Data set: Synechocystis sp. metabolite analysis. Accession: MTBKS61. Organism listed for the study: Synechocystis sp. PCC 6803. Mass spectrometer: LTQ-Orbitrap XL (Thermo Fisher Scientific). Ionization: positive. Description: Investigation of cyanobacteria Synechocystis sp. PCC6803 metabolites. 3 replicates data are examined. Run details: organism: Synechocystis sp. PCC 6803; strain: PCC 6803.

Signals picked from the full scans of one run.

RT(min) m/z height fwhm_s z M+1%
17.33 552.1897 5.3e5 14 1 25
17.33 243.0264 3.2e5 36 - -
17.52 562.1620 4.1e5 25 1 20
17.52 1416.4535 3.5e5 51 - -
17.52 606.1054 2.9e5 66 1 23
17.55 1105.3080 1.1e6 25 1 46
17.55 306.1294 4.3e5 16 1 13
17.58 292.5609 3.2e5 61 - -
17.61 546.1674 7.9e7 46 1 24
17.61 568.1494 9.4e6 61 1 21
17.61 584.1234 1.3e6 49 1 21
17.61 1135.2926 5.9e5 46 1 49
17.61 1363.9090 4.4e5 20 2 118
17.64 1091.3285 7.3e6 29 1 49
17.64 1113.3106 1.4e6 38 1 45
17.64 1091.8302 8.1e5 22 1 26
17.64 546.1843 7.2e5 38 1 25
17.64 1416.1192 3.9e5 48 1 37
17.64 1415.7851 3.5e5 46 1 58
17.67 1636.4894 5.4e5 25 1 79
17.67 1082.9952 4.6e5 61 - -
17.70 266.1233 2.6e6 16 1 10
17.70 667.2416 1.3e6 25 1 26
17.76 546.1903 3.5e5 25 - -
17.79 564.1781 3.0e6 14 1 23
17.79 1109.3392 6.9e5 16 1 50
17.82 546.1475 5.1e5 36 - -
17.85 1083.4968 5.9e5 49 1 29
17.85 1083.9979 3.7e5 55 - -
17.85 300.5470 2.7e5 65 - -
17.97 546.1511 4.2e5 24 1 20
18.03 590.1315 1.2e6 76 - -
18.03 612.1134 3.9e5 76 1 24
18.03 1195.6557 3.0e5 46 - -
18.16 806.1977 3.4e5 114 1 29
18.38 221.0767 2.9e5 19 - -
18.41 1235.4903 4.2e5 20 1 47
18.44 1213.5084 4.5e5 22 1 55
18.47 180.0866 9.1e5 18 1 5
18.61 252.1077 2.2e6 15 1 10
18.77 364.0651 6.1e5 53 1 10
18.81 1132.9755 8.2e5 45 1 22
18.85 1133.3097 6.4e5 43 - -
18.85 1132.3072 4.7e5 43 - -
18.85 1133.6437 3.5e5 43 - -
18.97 439.1419 6.0e6 17 1 17
18.97 417.1601 1.7e6 17 1 18
18.97 434.1867 9.6e5 14 1 15
18.97 1132.6412 8.5e5 45 - -
18.97 255.1074 8.5e5 17 1 10
18.97 962.3211 5.3e5 14 1 36
18.97 455.1160 4.9e5 14 1 13
18.97 507.1295 2.8e5 14 1 19
19.01 764.2235 3.0e5 12 1 29
19.01 996.3264 3.0e5 15 1 39
19.09 580.1731 8.2e6 24 1 22
19.09 308.1087 1.5e6 40 1 10
19.09 290.0982 7.3e5 38 1 9
19.13 602.1551 1.0e6 26 1 22
19.13 261.0369 7.6e5 70 1 7
19.13 283.0188 6.5e5 80 - -
19.13 243.0264 5.7e5 63 1 7
19.13 927.2365 3.9e5 16 1 34
19.13 598.1838 2.9e5 52 - -
19.17 608.1000 2.8e5 26 1 13
19.21 370.0521 1.5e6 28 1 12
19.21 392.0340 4.1e5 23 1 11
19.21 893.2310 3.4e5 28 1 32
19.25 348.0701 1.5e7 32 1 11
19.25 695.1334 6.1e5 23 1 19
19.25 685.1493 5.3e5 47 1 21
19.28 664.1710 2.7e5 44 - -
19.36 895.2468 6.8e5 21 1 33
19.40 335.0638 1.8e6 28 1 12
19.40 663.1674 1.2e6 44 - -
19.44 548.1829 3.8e7 21 1 24
19.44 570.1651 4.2e6 21 1 22
19.44 1093.3445 3.5e5 21 1 48
19.44 1095.3606 3.4e5 16 1 49
19.44 586.1391 3.2e5 19 1 21
19.48 564.1782 7.7e5 36 1 22
19.48 592.1472 4.0e5 26 1 20
19.48 614.1787 3.7e5 28 1 23
19.48 301.5548 2.7e5 23 2 21
19.51 548.1975 2.8e5 21 1 30
19.63 282.1182 1.5e6 15 1 11
20.26 210.0972 3.7e5 19 - -
20.53 158.9640 3.0e5 182 - -
20.69 174.1277 3.5e5 1161 - -
20.75 193.0680 4.5e5 23 2 15
20.81 268.1026 1.1e6 16 1 8
20.86 198.1237 2.0e6 26 1 9
20.86 220.1056 6.0e5 26 1 11
20.91 324.0590 3.3e6 26 1 11
20.91 346.0409 6.6e5 26 1 9
21.13 171.1492 6.9e5 321 - -
21.19 821.9069 5.8e5 257 - -
21.19 532.1521 3.0e5 23 1 16
21.34 240.1077 3.2e5 16 - -
21.99 171.1492 7.0e5 84 - -
22.32 338.0744 3.6e5 29 - -
22.75 442.1553 1.4e6 68 - -
22.75 460.1660 3.7e5 64 1 18
22.80 322.0883 6.7e6 22 2 27
22.80 643.1697 8.9e5 22 1 22
22.90 566.1939 6.6e5 22 1 20
23.01 175.1441 5.4e5 23 1 7
23.12 323.0692 3.4e6 22 2 22
23.12 171.1492 6.8e5 25 - -
23.12 564.1783 4.8e5 22 1 22
23.12 645.1312 4.6e5 19 1 20
23.12 324.0671 4.3e5 19 - -
23.12 608.0888 4.3e5 68 1 21
23.17 314.0910 3.7e5 22 2 23
23.28 322.5898 1.8e6 21 - -
23.28 323.0863 5.7e5 21 2 23
23.32 161.1285 5.9e5 24 1 5
23.37 689.2109 3.4e5 34 1 30
23.42 189.1597 1.9e6 12 - -
23.47 566.1939 9.1e5 18 1 20
23.67 189.1598 5.1e6 23 1 10
23.67 278.5724 5.0e6 20 2 20
23.67 520.1884 2.0e6 18 1 20
23.67 156.0767 1.5e6 9 - -
23.67 556.1377 1.2e6 19 1 19
23.67 279.5703 4.7e5 18 2 23
23.73 307.0749 1.1e6 18 2 27
23.73 333.1766 4.3e5 20 1 16
23.73 167.0920 3.5e5 19 2 14
23.79 307.0729 8.6e5 21 2 33
23.79 307.0673 3.8e5 25 2 26
23.82 307.0831 1.3e8 22 2 26
23.82 613.1590 3.6e7 18 1 24
23.82 156.0767 3.2e6 13 1 6
23.82 919.2353 2.6e6 14 2 84
23.82 308.5825 2.4e6 22 1 3
23.82 1225.3116 1.7e6 16 1 79
23.82 635.1410 1.7e6 30 - -
23.82 214.0512 1.5e6 18 2 14
23.82 334.0427 9.7e5 30 - -
23.82 427.0950 7.9e5 16 1 13
23.82 1225.8129 7.5e5 13 2 183
23.82 640.1185 5.5e5 16 2 44
23.82 930.2265 4.1e5 16 1 34
23.82 1116.9925 3.5e5 25 1 32
23.82 1247.2935 3.5e5 20 1 47
23.82 667.0787 3.0e5 30 1 23
23.82 946.1953 2.9e5 16 2 66
23.85 308.0821 1.7e7 20 1 2
23.85 175.1189 5.1e6 7 - -
23.85 307.0918 1.0e6 28 2 25
23.85 277.5646 7.2e5 24 2 21
23.85 307.5903 2.9e5 28 2 22
23.88 307.0947 3.9e5 24 2 23
23.88 307.0644 3.5e5 16 2 29
23.88 326.0564 2.9e5 25 - -
23.91 307.1005 3.7e5 22 2 24
23.91 1116.4909 2.9e5 25 - -
23.94 205.0730 2.7e5 18 - -
23.97 175.1189 9.2e6 15 1 6
23.97 636.1449 3.5e5 30 - -
23.97 944.7137 3.4e5 17 2 90
23.97 657.1231 3.2e5 39 - -
24.01 371.6043 2.9e5 22 - -
24.07 664.1163 3.4e6 32 1 23
24.10 611.1436 5.3e5 23 1 18
24.10 686.0983 4.6e5 28 1 25
24.13 306.0755 2.7e6 21 2 22
24.16 332.5616 2.6e6 28 2 24
24.16 583.1728 2.3e6 88 1 23
24.19 160.5762 5.0e6 13 2 15
24.23 320.1450 2.1e6 19 1 12
24.28 160.5762 5.3e6 18 2 14
24.28 198.0652 9.7e5 19 2 15
24.28 395.1229 2.9e5 17 1 13
24.41 601.1835 3.0e5 79 - -
24.45 1139.6519 4.7e5 114 1 64
24.59 305.0675 7.2e5 30 2 24
24.78 171.1492 7.3e5 101 - -
25.21 821.9070 5.9e5 334 - -
25.48 305.0675 6.3e5 29 2 24
25.54 500.0911 9.9e5 33 1 16
25.54 324.0590 8.8e5 33 1 10
25.54 196.0947 8.6e5 10 - -
25.54 522.0731 4.9e5 29 1 17
25.70 196.0948 2.0e6 16 2 15
25.70 391.1822 4.3e5 19 1 15
25.86 540.6122 7.5e5 671 3 95
25.97 188.1757 1.4e6 48 1 9
26.61 174.1601 7.4e5 55 - -
26.88 821.4056 6.5e5 339 - -
26.88 203.0900 5.9e5 26 2 14
27.36 200.0758 5.7e6 26 2 15
27.36 298.0967 3.9e6 26 1 12
27.42 399.1444 2.5e6 22 1 16
28.16 182.9851 2.1e6 119 - -
28.69 158.9613 6.9e5 13 - -
28.75 182.9851 3.4e6 35 - -
28.96 186.9562 7.1e5 183 - -
29.24 158.9613 8.8e5 23 - -
